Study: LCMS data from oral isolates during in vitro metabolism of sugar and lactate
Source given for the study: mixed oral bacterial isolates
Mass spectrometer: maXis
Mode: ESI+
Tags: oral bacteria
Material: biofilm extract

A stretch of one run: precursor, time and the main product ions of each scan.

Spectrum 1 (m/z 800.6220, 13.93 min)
# VS over 50%
800.623
# S 20 to 50%
505.335
# M 5 to 20%
798.629,633.313,587.310,514.469,506.343,496.821,486.362,485.363,483.347,447.297,310.287,309.281,296.183,292.212,171.125,150.125,135.120,135.061,132.144
# W up to 5%
797.659,777.512,728.638,523.663,518.368,484.354,311.285,284.276,281.127,257.219,227.211,173.115,173.039,151.134,118.094

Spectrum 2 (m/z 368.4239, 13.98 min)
# VS over 50%
368.423
# M 5 to 20%
366.296,366.204,350.226,328.721,324.323,301.737,301.216,297.799,283.174,216.920,184.888,179.140,159.120,157.101
# W up to 5%
366.840,323.158,321.110,233.908

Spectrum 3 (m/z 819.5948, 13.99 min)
# VS over 50%
819.594
# S 20 to 50%
817.617,617.503,537.340,523.328,311.290,226.951,158.962
# M 5 to 20%
818.093,816.651,816.583,815.621,657.544,641.410,615.492,594.521,519.353,446.985,420.271,354.301,353.310,339.295,309.292,284.866,283.266,275.189,273.178,270.709,215.127,185.036,173.159,150.127,147.070,135.103,133.086,109.032

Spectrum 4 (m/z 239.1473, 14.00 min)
# VS over 50%
195.118,181.156,133.087
# S 20 to 50%
237.169,196.125,195.076,185.119,180.174,163.147,162.062,156.137,137.083,109.100
# M 5 to 20%
196.164

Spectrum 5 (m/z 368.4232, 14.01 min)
# VS over 50%
368.423
# S 20 to 50%
366.372
# M 5 to 20%
349.343,331.321,240.219,212.248,212.199,201.958,198.185,172.116,170.151,148.934,125.134,115.109,114.088,111.088,105.068
# W up to 5%
366.147,353.331,351.350,350.352,331.349,311.237,303.185,293.287,264.969,203.178,185.889,184.884,158.959,156.080,149.092,143.152,139.074,126.955

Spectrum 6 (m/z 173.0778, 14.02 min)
# VS over 50%
173.077
# M 5 to 20%
158.091,156.081,155.089,47.932
# W up to 5%
171.099,159.105

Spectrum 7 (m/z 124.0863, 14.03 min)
# VS over 50%
124.086
# S 20 to 50%
122.096
# M 5 to 20%
122.073,121.963,110.085,107.070,106.065
# W up to 5%
105.955

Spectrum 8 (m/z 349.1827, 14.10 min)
# VS over 50%
349.184
# M 5 to 20%
347.233,347.206,347.171,325.038,324.014,302.985,280.994,211.046
# W up to 5%
284.906,97.098

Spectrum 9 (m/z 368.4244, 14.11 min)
# VS over 50%
368.426
# S 20 to 50%
366.370
# M 5 to 20%
366.316,366.219,355.185,352.198,350.339,349.346,348.210,331.335,322.248,310.320,301.372,289.285,268.255,250.256,227.130,206.896,203.905,184.891,158.965,154.073,150.126,139.114,136.110,135.117,107.966

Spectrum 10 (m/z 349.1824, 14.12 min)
# VS over 50%
349.182
# M 5 to 20%
347.238,347.199,347.165,317.328,310.103,243.010,221.118,216.919,195.116,184.134
# W up to 5%
311.091,304.152,225.073

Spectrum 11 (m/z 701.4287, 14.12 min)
# VS over 50%
701.429
# S 20 to 50%
518.363
# M 5 to 20%
699.597,699.496,699.479,699.385,699.071,698.992,698.686,698.092,682.476,679.477,631.525,594.176,519.384,519.350,506.272,497.800,458.371,377.293,343.842,333.191,322.212,310.279,309.283,285.799,283.264,256.235,255.230,214.150,197.112,184.072,173.079,166.058,161.125,123.079

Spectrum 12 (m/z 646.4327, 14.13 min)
# VS over 50%
646.435,644.458,643.514,309.275
# S 20 to 50%
644.393,643.953,643.389,310.283,173.073
# M 5 to 20%
644.773,644.522,643.071,627.834,575.333,560.552,549.336,516.391,499.398,492.241,476.265,476.211,475.215,428.225,420.805,384.256,362.929,311.285,277.151,265.262,255.240,214.159,199.166,191.127,154.122,117.095,95.081

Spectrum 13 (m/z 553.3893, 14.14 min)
# VS over 50%
553.387,550.626
# S 20 to 50%
551.635
# M 5 to 20%
551.451,551.419,550.866,550.721,546.614,543.037,520.583,509.279,495.187,493.592,474.488,472.105,434.018,413.279,316.182,315.182,311.301,298.341,282.318,270.317,269.174,268.301,267.146,258.279,246.191,226.268,218.930,217.102,197.148,194.938,191.144,135.124
# W up to 5%
296.289

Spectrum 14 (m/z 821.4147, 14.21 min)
# VS over 50%
686.444,685.440
# S 20 to 50%
687.452,161.109,160.076
# M 5 to 20%
819.605,675.933,523.315,438.285,363.171,267.184,164.145,162.127,158.150,157.083,156.077,155.115,151.135
# W up to 5%
818.615,777.545,768.789,753.434,703.545,688.453,499.296,415.402,259.077,162.100,161.079,158.094,158.060,156.149,156.123,150.129,149.118,115.083

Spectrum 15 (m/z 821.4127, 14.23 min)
# VS over 50%
685.440
# S 20 to 50%
686.441,164.143,160.075
# M 5 to 20%
819.596,687.442,576.047,537.339,523.323,248.167,161.109,161.073,157.080,156.078,150.129,135.106
# W up to 5%
704.454,688.825,688.449,687.531,533.616,511.338,302.205,299.244,291.224,283.263,203.060,174.951,163.116,163.096,157.104,155.119,153.135,151.132,121.103,117.094

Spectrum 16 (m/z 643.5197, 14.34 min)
# VS over 50%
309.278
# S 20 to 50%
643.527,641.527,641.398,310.281
# M 5 to 20%
641.451,631.780,607.666,526.391,524.364,491.474,489.321,486.836,486.349,474.208,442.219,439.205,433.190,429.215,387.161,339.880,333.195,320.722,307.274,283.268,266.263,259.200,237.084,210.105,200.205,186.125,177.108,163.148,135.117,135.002,133.080

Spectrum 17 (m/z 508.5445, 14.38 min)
# VS over 50%
508.544
# M 5 to 20%
506.519,506.434,506.350,506.170,505.513,505.336,495.396,493.428,493.393,492.974,491.007,469.380,467.366,445.088,427.171,377.163,372.985,371.888,354.369,319.261,308.331,284.303,284.169,256.263,216.929,198.183,191.177,175.011,163.072,109.099,100.076
# W up to 5%
312.330,305.996,287.176,270.311

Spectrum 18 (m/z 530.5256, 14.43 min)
# VS over 50%
530.529
# M 5 to 20%
528.558,528.492,528.382,527.482,527.382,516.920,513.478,511.416,511.371,507.311,505.343,493.570,486.511,471.479,461.113,449.014,445.281,427.241,402.946,393.295,366.133,332.155,324.239,294.938,292.969,265.255,262.214,257.934,226.953,173.076,160.949,158.965,116.054

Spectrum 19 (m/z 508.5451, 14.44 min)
# VS over 50%
508.541
# M 5 to 20%
469.368,284.298
# W up to 5%
506.338,505.387,505.327,493.494,470.400,469.396,468.376,427.067,354.364,352.350,341.373,326.361,285.297,283.190,257.266,256.265,241.163,221.135,207.087,200.198,195.135,186.185,186.117,173.075,170.184,161.133,158.957,155.091,151.092,150.133,137.053,134.999,100.084

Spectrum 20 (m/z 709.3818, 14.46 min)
# VS over 50%
663.455,551.331,495.268,439.199
# S 20 to 50%
665.451,664.457,643.522,607.393,553.328,552.322,497.276,496.265,364.181,311.358,311.300,310.278,309.282,164.155
# M 5 to 20%
706.830,678.174,672.515,567.394,552.375,541.357,530.391,468.808,456.294,363.169,295.072,268.178,245.175,218.119,157.119,135.115,133.089,124.118

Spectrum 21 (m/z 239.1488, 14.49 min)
# VS over 50%
237.163,237.134,222.181,205.113,197.088,189.159,181.160,173.081,166.081,137.133,133.086,131.061,130.109,125.092,121.083,114.087,91.058
# S 20 to 50%
170.110

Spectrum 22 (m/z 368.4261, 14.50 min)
# VS over 50%
368.425
# M 5 to 20%
366.351,366.237,356.224,354.223,350.157,336.091,333.269,323.160,315.119,314.111,310.114,301.213,282.139,225.100,194.185,175.030,163.039,158.959
